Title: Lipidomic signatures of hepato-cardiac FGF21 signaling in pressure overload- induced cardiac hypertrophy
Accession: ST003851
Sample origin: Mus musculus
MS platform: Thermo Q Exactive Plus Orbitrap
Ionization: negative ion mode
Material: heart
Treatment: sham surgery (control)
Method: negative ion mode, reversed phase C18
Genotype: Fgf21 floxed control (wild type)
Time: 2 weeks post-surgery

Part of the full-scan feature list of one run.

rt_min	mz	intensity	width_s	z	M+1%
7.15	525.056	7.8e4	6	-	-
7.16	856.512	1.3e5	12	-	-
7.16	887.459	1.2e5	8	-	-
7.16	487.021	8.9e4	11	-	-
7.16	744.564	8.7e4	6	-	-
7.16	565.049	8.7e4	11	-	-
7.16	431.016	7.9e4	23	-	-
7.16	541.051	7.1e4	11	-	-
7.16	337.030	6.9e4	10	-	-
7.16	1493.105	6.7e4	4	-	-
7.16	787.798	6.5e4	4	-	-
7.17	293.176	7.6e4	12	-	-
7.17	647.053	6.5e4	43	-	-
7.17	384.995	6.2e4	6	-	-
7.17	217.012	6.2e4	5	-	-
7.18	445.032	1.1e5	7	-	-
7.19	845.449	1.1e5	5	-	-
7.19	249.019	9.6e4	8	-	-
7.19	619.021	7.2e4	5	-	-
7.20	751.531	1.7e5	9	-	-
7.20	367.004	8.4e4	33	-	-
7.20	413.006	8.0e4	40	-	-
7.20	221.004	7.4e4	46	-	-
7.20	279.007	6.8e4	11	-	-
7.20	605.026	6.4e4	4	-	-
7.21	832.551	1.1e5	13	-	-
7.21	555.046	7.7e4	4	-	-
7.21	641.045	7.4e4	38	-	-
7.21	236.995	7.0e4	40	-	-
7.21	199.001	6.5e4	40	-	-
7.21	581.044	6.2e4	14	-	-
7.22	742.526	1.3e5	7	-	-
7.22	152.996	1.0e5	14	-	-
7.22	689.026	7.1e4	4	-	-
7.22	679.042	6.4e4	13	-	-
7.22	425.026	6.4e4	24	-	-
7.22	755.053	6.4e4	8	-	-
7.24	381.020	9.0e4	12	-	-
7.24	180.991	7.9e4	35	-	-
7.24	173.002	6.7e4	45	-	-
7.25	743.529	1.5e5	11	-	-
7.25	245.004	1.0e5	11	-	-
7.25	949.546	1.0e5	7	-	-
7.25	569.024	8.6e4	38	-	-
7.25	453.018	8.4e4	6	-	-
7.25	627.029	8.0e4	19	-	-
7.25	577.032	8.0e4	41	-	-
7.25	248.999	7.8e4	36	-	-
7.25	171.006	7.1e4	7	-	-
7.25	195.006	6.9e4	7	-	-
7.25	224.998	6.8e4	25	-	-
7.25	711.066	6.7e4	6	-	-
7.26	793.537	1.7e5	13	-	-
7.26	820.552	1.5e5	9	1	66
7.26	209.004	1.2e5	36	-	-
7.26	339.009	1.1e5	39	-	-
7.26	409.014	1.0e5	13	-	-
7.26	230.987	8.0e4	15	-	-
7.26	266.990	7.7e4	9	-	-
7.26	631.041	7.6e4	5	-	-
7.26	483.046	7.5e4	7	-	-
7.26	481.030	7.3e4	23	-	-
7.26	240.990	7.2e4	53	-	-
7.26	573.037	6.9e4	33	-	-
7.26	509.044	6.8e4	5	-	-
7.27	917.542	1.4e5	14	-	-
7.27	413.026	9.6e4	6	-	-
7.27	545.026	9.1e4	20	-	-
7.27	589.031	8.6e4	7	-	-
7.27	220.984	6.8e4	22	-	-
7.28	812.536	2.4e5	16	-	-
7.28	948.544	1.1e5	11	-	-
7.28	198.941	9.3e4	18	-	-
7.28	207.004	7.2e4	37	-	-
7.28	361.014	6.7e4	5	-	-
7.29	333.019	1.2e5	12	-	-
7.29	267.006	1.1e5	12	-	-
7.29	443.016	8.4e4	4	-	-
7.29	315.028	8.3e4	11	-	-
7.29	336.993	7.7e4	36	-	-
7.29	161.893	7.1e4	18	-	-
7.30	215.009	2.5e5	86	-	-
7.30	916.539	2.3e5	12	-	-
7.30	159.978	1.5e5	44	-	-
7.30	353.025	1.1e5	5	-	-
7.30	297.163	9.4e4	36	-	-
7.30	567.029	8.7e4	7	-	-
7.30	507.029	7.9e4	4	-	-
7.30	633.037	7.9e4	37	-	-
7.30	657.056	6.9e4	13	-	-
7.30	587.015	6.9e4	6	-	-
7.30	579.065	6.4e4	17	-	-
7.31	308.998	1.1e5	9	-	-
7.31	321.018	9.3e4	11	-	-
7.31	547.058	8.5e4	11	-	-
7.31	401.043	8.5e4	29	-	-
7.31	515.052	8.4e4	24	-	-
7.31	257.005	7.9e4	47	-	-
7.31	433.048	7.6e4	30	-	-
7.31	451.003	7.3e4	39	-	-
7.31	485.024	7.1e4	3	-	-
7.31	517.031	6.5e4	38	-	-
7.32	241.010	1.4e5	34	-	-
7.32	235.000	1.0e5	38	-	-
7.32	305.023	9.7e4	40	-	-
7.32	216.992	7.9e4	24	-	-
7.32	911.438	7.8e4	6	-	-
7.32	365.005	7.1e4	10	-	-
7.32	206.972	6.9e4	34	-	-
7.32	939.458	6.6e4	4	-	-
7.32	429.018	6.4e4	10	-	-
7.33	247.000	1.1e5	46	-	-
7.33	688.493	1.1e5	12	-	-
7.33	389.006	8.2e4	41	-	-
7.33	509.025	8.0e4	18	-	-
7.33	467.014	7.8e4	8	-	-
7.33	303.007	7.1e4	43	-	-
7.33	201.940	7.1e4	30	-	-
7.33	331.003	7.0e4	17	-	-
7.34	950.492	2.2e5	10	-	-
7.34	696.498	1.3e5	9	-	-
7.34	870.548	1.3e5	13	1	62
7.34	983.496	1.2e5	13	1	57
7.34	265.011	8.8e4	30	-	-
7.34	766.540	8.7e4	6	-	-
7.34	813.540	7.0e4	7	-	-
7.34	595.023	6.6e4	13	-	-
7.34	607.060	6.5e4	32	-	-
7.34	313.012	6.2e4	39	-	-
7.36	173.925	1.1e5	28	-	-
7.36	255.026	8.6e4	29	-	-
7.36	182.986	8.4e4	43	-	-
7.36	403.022	8.1e4	36	-	-
7.36	363.029	7.5e4	8	-	-
7.37	337.030	1.1e5	36	-	-
7.37	156.894	8.6e4	38	-	-
7.37	583.040	7.8e4	31	-	-
7.37	491.034	6.8e4	35	-	-
7.37	459.028	6.7e4	30	-	-
7.37	169.007	6.2e4	20	-	-
7.38	405.017	1.2e5	57	-	-
7.38	497.025	9.9e4	12	-	-
7.38	154.991	8.4e4	53	-	-
7.38	301.012	8.3e4	38	-	-
7.38	268.986	7.6e4	17	-	-
7.38	183.006	7.4e4	38	-	-
7.38	284.997	6.4e4	36	-	-
7.39	187.977	1.0e5	28	-	-
7.39	551.034	9.2e4	29	-	-
7.39	708.499	6.8e4	8	-	-
7.39	347.014	6.3e4	9	-	-
7.40	190.887	6.7e4	16	-	-
7.40	443.016	6.7e4	5	-	-
7.40	427.021	6.4e4	17	-	-
7.42	341.858	1.5e5	26	-	-
7.42	415.021	1.1e5	43	-	-
7.42	274.996	7.3e4	16	-	-
7.42	449.024	7.1e4	34	-	-
7.42	597.056	6.8e4	11	-	-
7.42	445.012	6.6e4	8	-	-
7.43	190.993	8.2e4	18	-	-
7.43	358.996	8.0e4	25	-	-
7.43	693.038	7.5e4	15	-	-
7.44	152.996	1.2e5	32	-	-
7.44	180.988	1.2e5	34	-	-
7.44	501.036	9.0e4	44	-	-
7.44	367.020	6.9e4	32	-	-
7.44	541.031	6.8e4	12	-	-
7.45	222.999	1.1e5	32	-	-
7.45	230.988	9.3e4	14	-	-
7.45	483.045	7.4e4	33	-	-
7.45	1012.507	6.3e4	9	-	-
7.45	739.059	6.2e4	5	-	-
7.46	822.567	1.2e5	8	-	-
7.46	768.556	1.2e5	13	1	73
7.46	383.016	1.1e5	47	-	-
7.46	561.037	9.9e4	26	-	-
7.46	1013.507	9.1e4	11	1	69
7.46	742.525	7.2e4	8	-	-
7.46	1009.512	6.8e4	7	-	-
7.47	238.995	7.6e4	77	-	-
7.47	231.008	6.5e4	39	-	-
7.49	942.555	1.2e5	12	1	65
7.49	371.015	8.2e4	51	-	-
7.49	772.530	8.0e4	8	-	-
7.50	838.434	3.0e5	7	1	58
7.50	948.471	9.1e4	11	-	-
7.50	896.564	8.6e4	13	1	55
7.50	651.028	6.6e4	15	-	-
7.50	477.038	6.5e4	15	-	-
7.50	523.040	6.3e4	26	-	-
7.51	977.507	1.8e5	13	1	69
7.51	351.009	1.6e5	29	-	-
7.51	976.508	1.2e5	10	-	-
7.51	487.021	1.0e5	28	-	-
7.51	823.570	8.7e4	7	-	-
7.51	629.025	8.0e4	34	-	-
7.51	391.002	7.8e4	35	-	-
7.51	215.013	7.6e4	32	-	-
7.51	874.561	7.6e4	18	-	-
